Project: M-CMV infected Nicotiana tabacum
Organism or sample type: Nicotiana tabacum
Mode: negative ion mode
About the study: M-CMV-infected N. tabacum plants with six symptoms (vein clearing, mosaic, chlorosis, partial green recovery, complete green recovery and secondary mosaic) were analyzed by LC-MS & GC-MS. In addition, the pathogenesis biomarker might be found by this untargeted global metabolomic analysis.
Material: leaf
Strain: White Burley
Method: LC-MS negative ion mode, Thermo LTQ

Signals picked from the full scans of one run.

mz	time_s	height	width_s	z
711.4	303	7.9e2	8	-
289.2	303	7.3e2	6	-
806.5	303	7.2e2	13	-
685.5	303	6.6e2	8	-
840.6	303	6.1e2	3	-
407.3	303	6.1e2	3	-
635.4	303	5.2e2	4	-
285.1	303	4.8e3	2	-
380.4	303	2.8e3	4	-
384.6	303	1.8e3	3	-
287.2	303	1.8e3	6	-
451.3	303	1.8e3	2	-
385.5	303	1.7e3	3	-
399.3	303	1.7e3	4	-
370.7	303	1.4e3	6	-
861.3	303	1.2e3	4	-
669.5	303	1.1e3	9	-
628.6	303	1.1e3	5	-
549.1	303	7.9e2	4	-
587.5	303	7.8e2	3	-
525.2	303	7.5e2	8	-
779.3	303	6.7e2	3	-
96.1	303	6.7e2	4	-
852.5	303	6.6e2	4	-
741.7	303	5.8e2	6	-
884.2	303	5.4e2	4	-
953.4	303	5.0e2	2	-
629.4	304	2.6e3	4	1
280.4	304	2.2e3	4	-
632.9	304	8.8e2	4	-
419.3	304	8.7e2	16	-
833.0	304	6.9e2	7	-
523.2	304	2.8e3	3	-
651.5	304	1.6e3	7	-
411.3	304	1.2e3	4	-
493.5	304	6.8e2	5	-
641.5	304	5.5e2	2	-
409.1	304	3.3e3	2	1
257.2	304	2.5e3	3	1
344.6	304	2.2e3	3	-
